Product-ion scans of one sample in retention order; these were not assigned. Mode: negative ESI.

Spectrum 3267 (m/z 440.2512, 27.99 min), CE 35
Tall (>25%): [423.336, 422.319, 325.283, 228.143, 210.091]
Medium (5-25%): [326.380, 307.297, 211.122, 184.110]
Short (<5%): [229.240]

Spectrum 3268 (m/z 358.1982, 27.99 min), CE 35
Tall (>25%): [314.259, 229.258, 223.161, 127.952]
Medium (5-25%): [341.103, 146.127]

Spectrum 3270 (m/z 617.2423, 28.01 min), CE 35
Tall (>25%): [599.363]
Medium (5-25%): [598.601, 582.323, 581.361, 502.369, 484.226, 398.386, 397.325]
Short (<5%): [485.340]

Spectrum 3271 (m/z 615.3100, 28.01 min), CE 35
Tall (>25%): [597.387, 397.309]
Medium (5-25%): [598.398, 596.402, 579.345, 573.442, 484.287, 442.294, 380.249]
Short (<5%): [580.352]

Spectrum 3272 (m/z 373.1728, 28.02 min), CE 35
Tall (>25%): [356.212, 355.214, 224.137]
Medium (5-25%): [242.091, 241.216, 210.118, 145.110]
Short (<5%): [227.129]

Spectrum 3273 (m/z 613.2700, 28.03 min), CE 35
Tall (>25%): [595.402, 594.358, 356.261, 245.189]
Medium (5-25%): [604.584, 603.799, 569.324, 568.148, 547.237, 522.440, 498.276, 484.393, 466.296, 454.355, 422.382, 392.370, 385.420, 384.248, 374.252, 312.352, 259.126, 256.231, 255.138, 241.128, 238.210, 225.170]
Short (<5%): [572.694, 467.275]

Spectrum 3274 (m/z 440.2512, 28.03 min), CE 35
Tall (>25%): [422.313, 325.290, 228.126, 210.120]
Medium (5-25%): [423.376, 326.287, 307.293, 211.172, 184.082]

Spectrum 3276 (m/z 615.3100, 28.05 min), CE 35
Tall (>25%): [597.405, 397.324]
Medium (5-25%): [598.398, 596.574, 580.508, 579.401, 573.372, 484.307, 442.348, 380.340]

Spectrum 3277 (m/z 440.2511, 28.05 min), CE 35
Tall (>25%): [423.272, 422.329, 325.298, 228.141, 210.112]
Medium (5-25%): [326.277, 307.307, 211.212, 184.150]

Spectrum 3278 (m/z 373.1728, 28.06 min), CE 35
Tall (>25%): [356.192, 355.214, 242.176, 224.094]
Medium (5-25%): [241.123, 227.052, 210.135, 145.045]
Short (<5%): [338.296, 337.233]

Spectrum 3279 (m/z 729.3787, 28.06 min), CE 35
Tall (>25%): [711.420, 469.272]
Medium (5-25%): [451.308, 354.295]
Short (<5%): [712.501]

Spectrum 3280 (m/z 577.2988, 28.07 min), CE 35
Tall (>25%): [448.350]
Short (<5%): [320.283]

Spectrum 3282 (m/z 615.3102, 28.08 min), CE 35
Tall (>25%): [597.326, 397.329]
Medium (5-25%): [598.372, 579.397, 573.491, 484.382, 442.337, 380.185]
Short (<5%): [580.455, 466.272]

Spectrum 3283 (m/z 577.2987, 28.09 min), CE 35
Tall (>25%): [448.344]
Short (<5%): [320.273]

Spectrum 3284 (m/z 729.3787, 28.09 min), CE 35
Tall (>25%): [711.407, 469.373]
Medium (5-25%): [712.433, 451.337, 354.284]
Short (<5%): [372.373]

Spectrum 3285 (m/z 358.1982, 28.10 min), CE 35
Tall (>25%): [229.194, 223.099, 127.988]
Medium (5-25%): [314.282, 146.040]
Short (<5%): [340.197]

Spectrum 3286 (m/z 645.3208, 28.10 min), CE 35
Tall (>25%): [602.404, 601.364]
Short (<5%): [628.442, 572.461]

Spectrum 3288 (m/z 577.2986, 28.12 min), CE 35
Tall (>25%): [448.330]
Medium (5-25%): [320.247]

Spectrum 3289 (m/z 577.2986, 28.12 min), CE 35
Tall (>25%): [449.335, 448.321]
Medium (5-25%): [320.318]

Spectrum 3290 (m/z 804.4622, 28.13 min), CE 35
Tall (>25%): [786.557, 687.400, 643.435, 355.374]
Medium (5-25%): [785.936, 742.387, 625.609, 576.426, 558.378, 540.516, 483.498, 448.362, 447.400, 262.169, 238.257]
Short (<5%): [760.662]

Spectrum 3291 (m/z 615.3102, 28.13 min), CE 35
Tall (>25%): [597.376, 397.321]
Medium (5-25%): [598.350, 580.360, 579.377, 573.359, 485.327, 484.306, 442.282, 398.366]
Short (<5%): [380.231]

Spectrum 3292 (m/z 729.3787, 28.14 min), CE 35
Tall (>25%): [711.421, 469.382]
Medium (5-25%): [712.437, 451.341, 354.286]

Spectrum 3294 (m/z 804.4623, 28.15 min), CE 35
Tall (>25%): [786.404, 687.494, 643.480, 355.280]
Medium (5-25%): [742.523, 576.517, 558.466, 540.420, 483.535, 448.321, 447.324, 262.280, 238.187]
Short (<5%): [311.350]

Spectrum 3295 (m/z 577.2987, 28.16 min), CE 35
Tall (>25%): [448.304]
Medium (5-25%): [449.411, 320.212]

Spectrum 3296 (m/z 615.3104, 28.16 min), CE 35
Tall (>25%): [597.370, 397.307]
Medium (5-25%): [598.420, 580.423, 579.341, 573.366, 484.288, 442.297, 398.316, 380.284]
Short (<5%): [485.395]

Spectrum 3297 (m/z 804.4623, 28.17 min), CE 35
Tall (>25%): [786.454, 687.478, 643.459, 355.263]
Medium (5-25%): [787.492, 742.471, 688.504, 644.539, 576.479, 559.366, 558.378, 540.510, 483.349, 448.376, 447.381, 356.338, 262.247, 238.190]
Short (<5%): [541.462, 484.330]

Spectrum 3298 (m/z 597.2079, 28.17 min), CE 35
Tall (>25%): [499.269]
Medium (5-25%): [318.247]

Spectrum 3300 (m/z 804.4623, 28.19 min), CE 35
Tall (>25%): [786.526, 687.454, 643.474, 355.294]
Medium (5-25%): [785.907, 742.473, 576.474, 558.476, 540.494, 483.465, 448.442, 447.350, 262.187, 238.208]

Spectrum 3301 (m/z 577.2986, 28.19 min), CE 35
Tall (>25%): [448.343]
Medium (5-25%): [449.362, 320.274]

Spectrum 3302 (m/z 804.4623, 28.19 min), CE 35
Tall (>25%): [786.479, 687.477, 643.483, 355.249]
Medium (5-25%): [787.554, 742.642, 688.503, 644.509, 576.481, 558.388, 540.500, 483.396, 448.349, 447.320, 356.363, 262.175, 238.111]
Short (<5%): [559.523]

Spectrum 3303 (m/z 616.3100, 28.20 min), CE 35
Tall (>25%): [597.381, 397.347]
Medium (5-25%): [598.391, 580.406, 579.312, 573.361, 484.293, 442.272, 398.366, 380.246]
Short (<5%): [485.353]

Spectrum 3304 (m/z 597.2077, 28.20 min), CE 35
Tall (>25%): [499.288]
Medium (5-25%): [318.277]
Short (<5%): [481.328]

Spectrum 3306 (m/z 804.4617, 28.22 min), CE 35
Tall (>25%): [786.505, 687.458, 643.468, 355.278]
Medium (5-25%): [787.521, 742.492, 688.532, 644.478, 576.490, 559.412, 558.506, 540.478, 483.368, 448.396, 447.321, 356.381, 262.270, 238.104]
Short (<5%): [743.600, 705.528, 311.246, 256.196]

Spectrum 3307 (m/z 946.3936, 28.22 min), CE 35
Tall (>25%): [848.448]
Medium (5-25%): [830.498, 804.488, 520.380, 476.393]

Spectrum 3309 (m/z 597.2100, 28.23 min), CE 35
Tall (>25%): [499.295]
Medium (5-25%): [318.280]

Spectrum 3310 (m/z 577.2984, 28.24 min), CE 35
Tall (>25%): [450.420, 449.379, 448.463]
Short (<5%): [321.305]

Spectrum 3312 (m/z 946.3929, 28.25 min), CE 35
Tall (>25%): [848.449]
Medium (5-25%): [830.430, 804.545, 520.404, 476.393]

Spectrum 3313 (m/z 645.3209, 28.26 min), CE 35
Tall (>25%): [601.365]

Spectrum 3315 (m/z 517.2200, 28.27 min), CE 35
Tall (>25%): [499.378]
Medium (5-25%): [388.264, 370.209]
Short (<5%): [257.082]

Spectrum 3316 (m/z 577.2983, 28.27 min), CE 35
Tall (>25%): [449.366, 448.496]
Medium (5-25%): [450.344]
Short (<5%): [321.233]

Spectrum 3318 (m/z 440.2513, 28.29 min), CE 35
Tall (>25%): [422.303, 325.333, 228.188, 210.074]
Medium (5-25%): [307.257, 211.167, 184.136]

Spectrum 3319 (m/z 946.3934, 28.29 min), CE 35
Tall (>25%): [848.433]
Medium (5-25%): [830.443, 804.467, 520.365, 476.391]

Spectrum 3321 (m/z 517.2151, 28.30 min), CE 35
Tall (>25%): [499.263]
Medium (5-25%): [388.312, 370.227, 257.173]

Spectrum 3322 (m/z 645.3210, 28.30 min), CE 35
Tall (>25%): [601.363]

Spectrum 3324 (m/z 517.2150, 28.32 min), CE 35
Tall (>25%): [499.299]
Medium (5-25%): [388.346, 370.225, 257.079]

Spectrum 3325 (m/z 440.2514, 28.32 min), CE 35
Tall (>25%): [422.299, 325.269, 228.170, 210.049]
Medium (5-25%): [307.309, 211.220, 184.167]

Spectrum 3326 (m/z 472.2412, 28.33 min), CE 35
Tall (>25%): [455.297, 454.322, 343.297]
Medium (5-25%): [357.373, 339.286, 325.192, 228.193]
Short (<5%): [145.968]

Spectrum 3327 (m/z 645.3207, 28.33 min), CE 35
Tall (>25%): [601.406]
Short (<5%): [571.471]

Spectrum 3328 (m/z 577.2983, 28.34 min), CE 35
Tall (>25%): [450.298, 449.380, 448.371]
Short (<5%): [321.271]

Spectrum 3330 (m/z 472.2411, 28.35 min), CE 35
Tall (>25%): [455.294, 454.331, 343.276]
Medium (5-25%): [357.276, 339.275, 325.241, 228.194, 224.149]
Short (<5%): [209.149, 146.002]

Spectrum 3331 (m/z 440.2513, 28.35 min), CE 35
Tall (>25%): [422.352, 325.363, 228.179, 210.027]
Medium (5-25%): [307.242, 211.187, 184.145]

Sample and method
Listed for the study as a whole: food metagenome, blank sample
Instrument: LTQ-FT (Thermo Fisher Scientific)
This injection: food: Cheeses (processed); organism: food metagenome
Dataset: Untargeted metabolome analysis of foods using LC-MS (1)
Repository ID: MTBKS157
